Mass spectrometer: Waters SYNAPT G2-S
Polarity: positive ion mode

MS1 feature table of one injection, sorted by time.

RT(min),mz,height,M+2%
0.11,198.940,3.9e2,-
0.14,279.091,3.2e2,-
0.15,198.943,3.4e2,-
0.19,198.940,3.7e2,-
0.19,235.169,3.7e2,-
0.20,149.022,3.7e2,-
0.21,163.039,7.5e2,-
0.22,84.960,4.5e2,-
0.22,171.148,3.2e2,-
0.28,214.916,3.9e2,-
0.30,84.960,5.4e2,-
0.33,198.941,3.8e2,-
0.35,171.148,3.6e2,-
0.35,279.093,4.6e2,-
0.40,84.960,6.6e2,-
0.40,235.170,3.3e2,-
0.43,171.148,3.3e2,-
0.44,101.008,3.4e2,-
0.44,279.092,3.3e2,-
0.52,279.091,3.5e2,-
0.58,214.917,4.6e2,-
0.60,149.022,4.9e2,-
0.60,194.117,3.7e2,-
0.61,235.168,4.2e2,-
0.62,235.171,4.0e2,-
0.63,163.039,5.4e2,-
0.63,171.149,3.5e2,-
0.69,235.169,4.4e2,-
0.71,279.092,4.2e2,-
0.72,84.960,4.5e2,-
0.76,101.008,3.3e2,-
0.81,214.919,3.7e2,-
0.81,235.168,3.5e2,-
0.83,171.152,3.8e2,-
0.84,171.149,5.4e2,-
0.86,68.982,3.7e2,-
0.92,279.093,3.3e2,-
0.92,101.009,3.3e2,-
0.99,171.147,3.2e2,-
1.00,101.008,4.0e2,-
1.00,279.094,3.4e2,-
1.07,214.917,3.3e2,-
1.07,171.150,3.3e2,-
1.12,235.171,6.3e2,-
1.16,235.168,3.2e2,-
1.18,163.039,5.6e2,-
1.18,171.148,4.2e2,-
1.19,279.092,3.9e2,-
1.21,163.036,3.8e2,-
1.26,123.057,4.1e2,-
1.34,235.169,5.0e2,-
1.35,101.009,3.5e2,-
1.38,163.039,7.1e2,-
1.38,149.023,6.7e2,-
1.38,198.939,3.2e2,-
1.38,351.202,3.1e2,-
1.39,414.268,3.3e2,-
1.39,180.102,3.3e2,-
1.40,171.113,4.9e2,-
1.41,154.084,3.5e2,-
1.41,194.118,4.4e2,-
1.41,166.122,3.4e2,-
1.42,154.086,4.6e2,-
1.44,279.092,4.6e2,-
1.44,101.008,4.9e2,-
1.44,235.171,3.8e2,-
1.45,217.105,4.4e2,-
1.46,84.960,7.3e2,-
1.50,279.093,4.8e2,-
1.50,171.149,3.5e2,-
1.52,235.168,4.8e2,-
1.61,101.008,3.7e2,-
1.62,198.940,3.5e2,-
1.66,235.171,3.6e2,-
1.67,235.169,3.3e2,-
1.72,279.088,3.5e2,-
1.74,202.180,6.6e2,-
1.74,235.169,3.6e2,-
1.80,198.939,4.6e2,-
1.82,101.009,3.7e2,-
1.83,194.117,3.2e2,-
1.84,163.039,5.9e2,-
1.85,171.151,3.2e2,-
1.86,171.149,3.5e2,-
1.88,214.917,3.1e2,-
1.89,235.170,3.4e2,-
1.95,118.087,8.5e2,-
1.95,123.056,3.2e2,-
1.99,235.170,4.5e2,-
1.99,84.960,5.6e2,-
2.04,101.009,3.4e2,-
2.04,214.916,3.2e2,-
2.06,198.940,3.4e2,-
2.07,235.169,3.8e2,-
2.10,279.089,3.6e2,-
2.16,198.939,4.5e2,-
2.16,235.169,4.3e2,-
2.20,149.025,4.3e2,-
2.22,235.170,3.1e2,-
2.23,84.960,4.5e2,-
2.34,171.150,3.9e2,-
2.37,171.149,4.8e2,-
2.37,214.918,3.2e2,-
2.37,163.039,5.4e2,-
2.37,199.181,3.5e2,-
2.44,279.092,3.3e2,-
2.46,149.023,6.1e2,-
2.47,101.008,3.2e2,-
2.51,198.940,3.9e2,-
2.55,161.096,3.1e2,-
2.55,235.169,3.5e2,-
2.65,163.039,4.8e2,-
2.66,235.170,4.1e2,-
2.66,171.149,3.9e2,-
2.70,198.940,3.6e2,-
2.72,194.118,3.2e2,-
2.81,149.021,3.5e2,-
2.82,101.008,5.0e2,-
2.85,171.150,4.4e2,-
2.85,149.023,5.9e2,-
2.86,235.168,4.3e2,-
2.88,163.039,5.1e2,-
2.88,279.093,3.5e2,-
2.92,194.117,3.3e2,-
2.95,279.092,5.9e2,-
2.97,171.149,3.4e2,-
2.98,163.038,4.3e2,-
2.98,123.055,3.5e2,-
3.02,163.040,4.4e2,-
3.07,214.916,3.4e2,-
3.08,279.093,3.5e2,-
3.11,171.149,3.3e2,-
3.15,198.941,3.2e2,-
3.17,171.148,3.9e2,-
3.18,163.040,3.7e2,-
3.22,149.023,5.9e2,-
3.25,84.960,7.2e2,-
3.25,163.039,5.2e2,-
3.29,171.149,4.3e2,-
3.32,279.093,3.4e2,-
3.33,198.943,3.2e2,-
3.36,279.092,4.2e2,-
3.38,84.960,4.7e2,-
3.39,235.167,4.2e2,-
3.41,149.023,5.6e2,-
3.44,149.023,6.0e2,-
3.45,101.008,3.2e2,-
3.46,235.170,3.6e2,-
3.51,163.041,5.9e2,-
3.52,279.092,4.3e2,-
3.54,198.940,3.7e2,-
3.57,163.038,4.5e2,-
3.58,163.040,5.0e2,-
3.62,279.093,3.2e2,-
3.68,302.195,3.8e2,-
3.71,171.149,5.1e2,-
3.77,279.092,4.0e2,-
3.86,214.917,3.2e2,-
3.86,163.039,5.3e2,-
3.87,84.960,5.0e2,-
3.89,171.149,4.1e2,-
3.93,235.168,4.4e2,-
3.95,235.167,3.4e2,-
3.95,101.009,3.6e2,-
3.96,235.170,4.3e2,-
3.98,163.039,5.6e2,-
3.98,198.940,3.8e2,-
4.01,171.149,4.5e2,-
4.02,279.093,3.7e2,-
4.07,235.169,4.8e2,-
4.08,198.939,3.8e2,-
4.09,235.169,5.6e2,-
4.12,84.960,6.3e2,-
4.20,101.008,3.9e2,-
4.22,163.039,4.3e2,-
4.30,163.039,6.1e2,-
4.31,198.939,3.2e2,-
4.31,171.150,4.0e2,-
4.31,235.168,3.5e2,-
4.39,161.096,3.9e2,-
4.39,194.115,3.3e2,-
4.39,149.023,5.7e2,-
4.41,101.008,3.5e2,-
4.43,214.916,3.4e2,-
4.45,101.009,3.9e2,-
4.47,279.095,3.2e2,-
4.51,279.091,3.2e2,-
4.54,84.960,5.6e2,-
4.54,198.940,3.7e2,-
4.62,171.149,3.6e2,-
4.63,84.960,5.9e2,-
4.63,279.093,3.5e2,-
4.64,171.149,4.2e2,-
4.65,214.918,3.3e2,-
4.67,163.040,5.8e2,-
4.69,235.171,3.7e2,-
4.73,279.096,3.7e2,-
4.75,163.039,4.4e2,-
4.80,171.151,3.1e2,-
4.81,235.170,3.9e2,-
4.82,171.149,4.4e2,-
4.82,235.168,3.6e2,-
4.87,214.916,3.6e2,-
4.87,101.009,3.3e2,-
4.89,279.092,4.7e2,-
4.91,101.009,3.4e2,-
4.94,171.151,3.3e2,-
4.95,235.172,3.2e2,-
4.97,235.169,4.7e2,-
5.01,149.025,4.8e2,-
5.05,163.039,5.0e2,-
5.07,235.169,3.5e2,-
5.07,198.940,4.0e2,-
5.13,163.039,5.6e2,-
5.17,171.149,4.1e2,-
5.18,279.094,5.0e2,-
5.23,235.168,4.6e2,-
5.24,198.940,3.3e2,-
5.26,101.008,4.0e2,-
5.29,101.008,5.1e2,-
5.30,171.150,3.8e2,-
5.33,198.938,3.4e2,-
5.37,163.039,4.8e2,-
5.40,163.039,4.9e2,-
5.40,171.149,3.2e2,-
5.44,149.023,6.0e2,-
5.44,235.168,3.9e2,-
5.47,123.054,3.6e2,-
5.47,163.040,4.1e2,-
5.48,279.092,3.4e2,-
5.49,198.940,4.1e2,-
5.49,177.128,3.2e2,-
5.50,235.170,4.0e2,-
5.52,163.038,7.7e2,-
5.52,171.148,4.1e2,-
5.53,149.023,7.3e2,-
5.54,235.169,3.8e2,-
5.56,84.960,5.8e2,-
5.58,161.097,3.2e2,-
5.61,279.090,3.8e2,-
5.65,235.168,5.0e2,-
5.68,84.960,5.9e2,-
5.69,198.940,3.8e2,-
5.69,171.149,3.5e2,-
5.69,163.040,5.8e2,-
5.69,279.091,3.9e2,-
5.74,163.038,4.5e2,-
5.75,161.096,3.4e2,-
5.77,279.095,4.4e2,-
5.78,279.091,4.8e2,-
5.82,101.009,3.4e2,-
5.91,149.025,4.1e2,-
5.91,171.149,3.8e2,-
5.93,235.170,3.2e2,-
5.93,163.039,6.2e2,-
5.94,198.940,3.5e2,-
5.99,149.023,5.3e2,-
6.02,279.093,4.2e2,-
6.04,149.023,4.5e2,-
6.05,171.149,3.5e2,-
6.10,171.147,3.6e2,-
6.14,214.917,3.4e2,-
6.15,198.940,4.0e2,-
6.16,84.960,4.7e2,-
6.18,235.168,3.6e2,-
6.19,235.171,3.1e2,-
6.22,198.939,3.6e2,-
6.22,101.008,3.9e2,-
6.24,194.118,3.5e2,-
6.25,235.171,3.2e2,-
6.30,177.128,3.2e2,-
6.32,171.150,4.0e2,-
6.33,279.092,3.3e2,-
6.42,123.056,3.1e2,-
6.43,163.039,4.9e2,-
6.44,198.941,3.6e2,-
6.46,279.091,3.8e2,-
6.56,194.117,3.1e2,-
6.64,171.149,3.9e2,-
6.67,149.025,3.8e2,-
6.68,279.093,4.4e2,-
6.68,235.168,3.6e2,-
6.70,149.023,5.7e2,-
6.73,163.040,7.3e2,-
6.75,235.169,3.2e2,-
6.76,279.096,3.3e2,-
6.78,235.171,3.4e2,-
6.78,194.119,3.4e2,-
6.79,279.091,3.2e2,-
6.80,101.009,3.4e2,-
6.82,235.167,3.4e2,-
6.87,101.008,3.2e2,-
6.88,235.170,3.6e2,-
6.88,182.961,3.2e2,-
6.88,279.094,4.2e2,-
6.95,235.168,4.2e2,-
6.97,161.096,3.7e2,-
6.98,149.023,6.8e2,-
7.05,101.008,3.6e2,-
7.06,217.106,4.2e2,-
7.08,149.023,5.6e2,-
7.09,198.940,3.9e2,-
7.09,235.168,3.2e2,-
7.10,171.149,3.9e2,-
7.18,279.093,4.0e2,-
7.19,163.037,5.0e2,-
7.21,235.169,3.3e2,-
7.24,101.008,3.3e2,-
7.26,214.917,3.4e2,-
7.27,149.023,6.4e2,-
7.28,194.117,3.3e2,-
7.28,279.092,3.3e2,-
7.30,198.940,4.3e2,-
7.31,235.170,3.7e2,-
7.32,279.093,3.1e2,-
7.35,279.093,4.8e2,-
7.38,198.940,3.9e2,-
7.41,171.149,4.0e2,-
7.42,163.039,5.7e2,-
7.43,279.094,5.7e2,-
7.43,198.940,3.5e2,-
7.46,149.023,6.4e2,-
7.47,84.960,6.1e2,-
7.49,171.150,4.3e2,-
7.50,209.189,3.2e2,-
7.54,163.040,3.4e2,-
7.60,149.023,5.5e2,-
7.65,235.169,4.4e2,-
7.66,198.939,3.1e2,-
7.72,163.039,5.3e2,-
7.74,279.092,4.5e2,-
7.74,149.024,5.3e2,-
7.76,163.039,6.0e2,-
7.78,198.940,3.3e2,-
7.78,171.150,5.1e2,-
7.81,235.168,5.0e2,-
7.86,279.093,3.9e2,-
7.92,235.168,4.6e2,-
7.94,101.008,3.1e2,-
7.97,171.149,4.2e2,-
7.98,149.023,7.1e2,-
7.99,163.039,5.3e2,-
8.03,235.169,3.8e2,-
8.03,84.960,5.2e2,-
8.04,279.092,3.5e2,-
8.06,101.009,3.8e2,-
8.10,235.169,3.8e2,-
8.13,149.026,3.7e2,-
8.16,279.092,4.1e2,-
8.18,235.168,3.2e2,-
8.19,198.940,3.9e2,-
8.20,177.128,3.1e2,-
8.22,171.149,4.3e2,-
8.24,235.167,4.9e2,-
8.26,163.038,6.0e2,-
8.32,163.040,6.0e2,-
8.36,171.148,5.2e2,-
8.37,198.940,3.9e2,-
8.40,171.150,4.5e2,-
8.41,101.009,3.4e2,-
8.43,163.039,5.5e2,-
8.46,235.168,3.3e2,-
8.49,279.091,4.2e2,-
8.51,171.150,3.3e2,-
8.52,217.103,3.7e2,-
8.54,235.169,3.3e2,-
8.55,171.151,4.2e2,-
8.55,279.091,3.7e2,-
8.57,101.009,3.1e2,-
8.62,279.095,3.8e2,-
8.64,194.117,3.6e2,-
8.64,198.940,4.2e2,-
8.68,235.171,4.2e2,-
8.68,171.148,3.9e2,-
8.69,279.096,3.2e2,-
8.71,235.168,3.9e2,-
8.75,235.170,4.2e2,-
8.80,279.091,4.2e2,-
8.83,235.168,3.8e2,-
8.84,214.918,3.7e2,-
8.86,198.941,3.6e2,-
8.89,235.169,4.6e2,-
8.92,279.090,3.3e2,-
8.93,149.023,6.4e2,-
8.95,214.918,3.2e2,-
9.06,101.009,3.2e2,-
9.07,217.106,3.5e2,-
9.07,198.940,4.6e2,-
9.08,214.918,3.3e2,-
9.11,279.092,4.3e2,-
9.13,171.149,4.5e2,-
9.13,235.169,5.1e2,-
9.14,149.025,6.5e2,-
9.17,163.039,6.7e2,-
9.17,217.105,4.0e2,-
9.23,163.040,4.3e2,-
9.25,194.117,4.2e2,-
9.29,84.960,6.7e2,-
9.32,235.168,4.7e2,-
9.33,163.038,6.5e2,-
